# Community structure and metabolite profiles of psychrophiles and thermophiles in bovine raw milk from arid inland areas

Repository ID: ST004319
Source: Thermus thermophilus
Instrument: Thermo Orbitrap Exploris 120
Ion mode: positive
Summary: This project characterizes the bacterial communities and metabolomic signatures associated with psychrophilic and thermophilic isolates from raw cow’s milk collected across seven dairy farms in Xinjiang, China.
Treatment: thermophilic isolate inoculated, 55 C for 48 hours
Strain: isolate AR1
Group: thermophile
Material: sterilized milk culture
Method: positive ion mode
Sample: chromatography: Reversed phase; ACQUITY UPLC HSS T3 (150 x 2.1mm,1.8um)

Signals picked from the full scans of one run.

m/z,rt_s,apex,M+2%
757.5247,407,2.0e5,-
759.5736,407,1.8e5,-
217.9901,407,1.5e5,-
544.5459,407,1.5e5,-
423.2563,407,1.2e5,-
368.2653,407,1.2e5,-
223.0968,407,1.2e5,-
270.2432,407,1.1e5,-
951.5753,407,1.1e5,-
708.4710,407,1.3e5,-
617.4421,407,1.2e5,-
704.5216,407,1.1e5,-
425.2803,407,9.2e4,-
844.0143,407,2.1e5,-
286.2747,407,1.3e5,-
183.9890,407,1.2e5,-
787.6054,408,2.8e5,-
131.9744,408,2.2e5,-
131.5337,408,1.9e5,-
262.2534,408,1.9e5,-
514.4834,408,1.7e5,-
689.4949,408,3.7e5,-
464.3015,408,2.0e5,-
421.2488,408,1.7e5,-
715.5114,408,1.6e5,-
598.3987,408,1.3e5,-
683.6398,408,1.3e5,-
299.0623,408,1.2e5,-
700.6458,408,1.2e5,-
614.4545,408,1.2e5,-
429.3196,408,1.2e5,-
396.3709,408,1.0e5,-
100.5101,408,3.8e5,-
617.5149,408,1.3e5,-
384.7172,408,1.0e5,-
257.2674,408,1.3e5,-
181.9886,408,1.3e5,-
693.5265,409,3.0e5,-
219.1747,409,2.0e5,-
204.6193,409,1.5e5,-
387.2536,409,2.6e5,-
368.2653,409,1.9e5,-
616.4944,409,1.2e5,-
544.3417,409,3.6e5,-
927.7133,409,3.6e5,-
708.5612,409,3.1e5,-
361.1912,409,2.9e5,-
399.2666,409,2.8e5,-
850.2223,409,2.7e5,-
666.5071,409,2.4e5,-
537.5362,409,2.0e5,-
600.5081,409,2.0e5,-
438.3796,409,1.9e5,-
669.9569,409,1.9e5,-
103.6197,409,1.9e5,-
768.5565,409,1.7e5,-
482.4060,409,1.6e5,-
958.7699,409,1.5e5,-
971.2072,409,1.5e5,-
737.5462,409,1.4e5,-
542.5150,409,1.3e5,-
853.4014,409,1.1e5,-
547.3411,410,3.4e5,-
343.1491,410,2.1e5,-
852.6052,410,2.1e5,-
186.9813,410,1.6e5,-
862.4330,410,1.6e5,-
900.7523,410,1.1e5,-
692.1582,410,1.0e5,-
321.1671,410,2.9e5,-
382.4416,410,2.1e5,-
810.6012,410,1.9e5,-
840.4076,410,1.5e5,-
336.2621,410,1.5e5,-
430.0896,410,1.3e5,-
277.2167,410,1.2e5,-
496.4218,410,1.1e5,-
165.9913,410,1.1e5,-
383.3316,410,1.0e5,-
313.1655,410,2.0e5,-
520.1404,410,1.7e5,-
882.5816,410,1.5e5,-
285.1705,410,3.8e5,-
844.1101,410,3.4e5,-
381.3735,410,2.4e5,-
850.8235,410,2.3e5,-
547.8396,410,1.9e5,-
399.3479,410,1.6e5,-
600.5728,410,1.6e5,-
832.2033,410,1.4e5,-
658.5105,410,1.4e5,-
297.0831,410,1.4e5,-
244.2638,410,1.4e5,-
597.3951,411,2.2e5,-
406.2674,411,2.0e5,-
401.2194,411,1.9e5,-
971.4600,411,1.8e5,-
920.5894,411,1.7e5,-
843.8134,411,1.6e5,-
475.3277,411,1.5e5,-
879.7464,411,1.3e5,-
545.3112,411,1.2e5,-
736.5952,411,1.1e5,-
556.5306,411,9.6e4,-
487.4363,411,3.2e5,-
847.8102,411,3.1e5,-
364.2039,411,2.2e5,-
556.4423,411,1.6e5,-
138.9955,411,1.5e5,-
343.2119,411,2.4e5,-
509.4189,411,2.4e5,-
365.1942,411,1.9e5,-
207.0178,411,1.7e5,-
407.3471,411,1.6e5,-
375.1213,411,1.5e5,-
291.6949,411,1.2e5,-
636.4853,412,1.7e5,-
721.4749,412,1.7e5,-
816.7018,412,1.3e5,-
354.4102,412,2.8e5,-
445.3682,412,1.7e5,-
413.3784,412,1.6e5,-
480.5147,412,1.6e5,-
425.2805,412,1.6e5,-
902.5506,412,1.4e5,-
265.2531,412,1.3e5,-
383.3322,412,1.1e5,-
934.7044,412,1.1e5,-
877.0641,412,2.9e5,-
104.1071,412,1.9e5,-
355.2275,412,1.8e5,-
487.3615,412,1.7e5,-
647.9444,412,1.5e5,-
742.1982,412,1.1e5,-
326.3424,412,1.9e5,-
122.0966,412,1.7e5,-
474.8275,413,3.5e5,-
852.6060,413,3.3e5,-
531.3880,413,1.1e5,-
850.4234,413,3.4e5,-
390.9166,413,2.2e5,-
394.9107,413,2.2e5,-
359.2412,413,1.9e5,-
645.4672,413,1.6e5,-
116.0708,413,1.5e5,-
700.6467,413,1.4e5,-
721.5089,413,3.1e5,-
356.3531,413,2.5e5,-
385.7252,413,2.3e5,-
110.5186,413,2.2e5,-
204.6194,413,1.7e5,-
720.4658,413,1.7e5,-
334.3113,413,1.6e5,-
137.9877,413,1.5e5,-
847.4207,414,3.4e5,-
349.2743,414,3.4e5,-
526.4323,414,3.3e5,-
426.4678,414,2.8e5,-
367.2465,414,2.6e5,-
863.4261,414,2.1e5,-
800.6176,414,2.0e5,-
848.8087,414,1.7e5,-
882.0771,414,1.7e5,-
584.4751,414,1.5e5,-
972.9494,414,1.5e5,-
374.3054,414,1.3e5,-
327.2530,414,1.2e5,-
111.5218,414,3.2e5,-
153.0913,414,2.7e5,-
244.2639,414,1.8e5,-
784.5848,414,1.6e5,-
879.5174,414,1.6e5,-
109.1014,414,1.3e5,-
226.1594,414,3.3e5,-
503.4443,414,2.8e5,-
410.4729,414,2.2e5,-
601.5197,414,2.1e5,-
874.5577,414,2.0e5,-
539.1295,414,1.8e5,-
337.2745,414,1.5e5,-
844.2136,414,1.5e5,-
920.5910,414,1.4e5,-
951.5764,414,1.4e5,-
714.5074,415,3.6e5,-
844.0133,415,2.9e5,-
492.2941,415,2.6e5,-
230.1404,415,2.4e5,-
781.5636,415,2.3e5,-
541.1223,415,2.2e5,-
625.9315,415,2.1e5,-
920.7416,415,1.7e5,-
886.5006,415,1.6e5,-
423.2564,415,1.5e5,-
708.4705,415,1.4e5,-
425.2804,415,1.4e5,-
932.5020,415,1.3e5,-
399.3089,415,1.3e5,-
139.9881,415,2.7e5,-
741.1965,415,1.4e5,-
383.3320,415,1.4e5,-
312.3150,415,1.2e5,-
104.1071,415,2.7e5,-
495.2940,415,2.0e5,-
452.4835,415,1.8e5,-
858.4261,415,1.7e5,-
534.4224,415,1.4e5,-
377.3249,416,3.5e5,-
773.9630,416,1.7e5,-
123.0919,416,1.5e5,-
183.9890,416,1.3e5,-
103.5082,416,3.1e5,-
596.4764,416,2.2e5,-
832.4053,416,1.8e5,-
572.5414,416,1.7e5,-
930.5527,416,1.4e5,-
213.1140,416,1.3e5,-
415.3581,416,3.5e5,-
548.3630,416,2.1e5,-
882.5817,416,1.8e5,-
621.7118,416,1.6e5,-
847.6186,416,1.3e5,-
722.5058,416,2.9e5,-
286.2745,416,2.7e5,-
145.9858,416,1.9e5,-
778.1561,416,1.7e5,-
756.5546,416,1.6e5,-
852.6060,417,3.8e5,-
850.4246,417,3.4e5,-
850.8244,417,3.3e5,-
848.2103,417,3.0e5,-
862.2338,417,2.7e5,-
859.6174,417,2.6e5,-
496.4736,417,2.6e5,-
544.5460,417,2.0e5,-
835.8105,417,1.9e5,-
235.1698,417,1.7e5,-
780.9740,417,1.7e5,-
316.2853,417,1.4e5,-
846.8169,417,3.5e5,-
103.5081,417,3.3e5,-
864.2161,417,2.5e5,-
647.4605,417,2.3e5,-
421.7333,417,2.2e5,-
843.8127,417,2.1e5,-
683.4343,417,1.9e5,-
556.4428,417,1.8e5,-
584.4741,417,1.6e5,-
114.0663,417,1.5e5,-
520.1403,417,1.3e5,-
111.0229,417,1.1e5,-
542.5159,417,1.1e5,-
678.4797,417,3.8e5,-
509.5860,417,2.7e5,-
481.4622,417,2.6e5,-
847.0173,417,2.6e5,-
372.3267,417,2.3e5,-
971.2066,417,2.0e5,-
111.9685,417,1.8e5,-
617.5145,417,1.4e5,-
141.9836,417,1.4e5,-
859.8188,418,2.7e5,-
113.0169,418,2.2e5,-
368.2654,418,2.0e5,-
556.1559,418,2.0e5,-
728.4682,418,1.9e5,-
459.4048,418,1.7e5,-
424.3649,418,1.2e5,-
130.5334,418,2.6e5,-
639.4088,418,2.1e5,-
778.5613,418,3.1e5,-
887.4553,418,3.0e5,-
687.4997,418,2.3e5,-
385.7254,418,2.1e5,-
635.4574,418,1.6e5,-
316.3215,418,1.4e5,-
109.5240,418,1.1e5,-
864.0144,419,2.8e5,-
252.0791,419,2.5e5,-
853.1992,419,2.5e5,-
849.2016,419,2.0e5,-
816.6491,419,1.6e5,-
572.5406,419,1.2e5,-
634.4531,419,3.8e5,-
849.0006,419,3.2e5,-
595.3828,419,2.6e5,-
858.6279,419,1.8e5,-
468.3901,419,1.5e5,-
473.3456,419,1.4e5,-
561.1121,419,3.9e5,-
188.1285,419,3.7e5,-
521.1185,419,2.7e5,-
955.5484,419,2.6e5,-
840.2088,419,2.5e5,-
938.7829,419,2.5e5,-
109.1014,419,2.1e5,-
692.1573,419,2.0e5,-
868.7227,419,1.9e5,-
155.9940,419,1.8e5,-
839.4167,419,1.3e5,-
764.5211,420,2.5e5,-
484.4737,420,2.5e5,-
853.0040,420,2.5e5,-
274.2746,420,2.1e5,-
777.3675,420,2.0e5,-
654.6041,420,1.9e5,-
299.0621,420,1.8e5,-
846.6178,420,1.8e5,-
992.1993,420,1.6e5,-
399.3086,420,1.6e5,-
548.8635,420,1.6e5,-
531.3877,420,1.5e5,-
199.1808,420,1.2e5,-
650.5003,420,3.9e5,-
103.5081,420,3.1e5,-
971.7095,420,2.7e5,-
877.5670,420,2.5e5,-
381.3527,420,2.1e5,-
130.0500,420,1.9e5,-
364.2044,420,1.6e5,-
522.1194,420,1.5e5,-
723.3874,420,1.5e5,-
534.4225,420,1.4e5,-
715.5116,420,1.4e5,-
467.2082,420,2.7e5,-
843.8123,420,2.2e5,-
782.7561,420,1.9e5,-
600.4700,420,1.9e5,-
794.5648,420,1.5e5,-
551.3562,420,3.7e5,-
885.7374,420,2.9e5,-
913.7614,420,2.8e5,-
852.8073,420,2.8e5,-
778.1587,420,2.1e5,-
103.9558,420,2.1e5,-
122.0966,420,1.9e5,-
298.2748,420,1.5e5,-
685.6539,421,2.3e5,-
398.3415,421,2.2e5,-
406.3301,421,1.8e5,-
801.6852,421,1.7e5,-
554.5520,421,1.6e5,-
850.8242,421,3.7e5,-
843.4125,421,3.3e5,-
103.5081,421,3.2e5,-
550.5926,421,3.0e5,-
319.3002,421,2.9e5,-
781.5650,421,2.5e5,-
226.1806,421,2.2e5,-
369.3928,421,2.0e5,-
137.9877,421,1.9e5,-
438.3798,421,1.9e5,-
480.5147,421,1.8e5,-
624.6291,421,1.7e5,-
584.4750,421,1.7e5,-
458.3493,421,3.8e5,-
139.0030,421,3.2e5,-
862.0327,421,3.2e5,-
862.6254,421,2.6e5,-
861.8311,421,2.5e5,-
559.8919,421,1.8e5,-
118.5278,422,3.2e5,-
152.9952,422,2.8e5,-
527.3507,422,2.5e5,-
595.1589,422,2.0e5,-
847.6186,422,2.0e5,-
235.2063,422,1.3e5,-
129.0185,422,3.8e5,-
376.2546,422,2.2e5,-
297.0835,422,1.6e5,-
884.5463,422,2.7e5,-
600.5077,422,1.8e5,-
312.3150,422,1.7e5,-
840.0076,422,2.8e5,-
391.2851,422,2.5e5,-
844.0144,423,3.5e5,-
853.3981,423,3.1e5,-
327.2516,423,2.0e5,-
770.5583,423,1.5e5,-
406.2421,423,2.2e5,-
387.2540,423,1.9e5,-
545.3664,423,1.7e5,-
552.4317,423,2.3e5,-
855.2199,423,1.8e5,-
203.1798,424,2.4e5,-
129.0661,424,2.1e5,-
859.6174,424,2.1e5,-
658.4760,424,1.8e5,-
457.3246,424,2.4e5,-
278.2484,424,2.2e5,-
254.2485,424,1.9e5,-
368.2655,424,1.6e5,-
843.4143,424,2.3e5,-
836.6033,424,2.1e5,-
571.4261,424,2.0e5,-
299.2586,424,1.8e5,-
689.4957,424,1.8e5,-
400.2758,424,1.7e5,-
787.6698,424,1.7e5,-
111.5217,424,2.8e5,-
290.6219,424,2.7e5,-
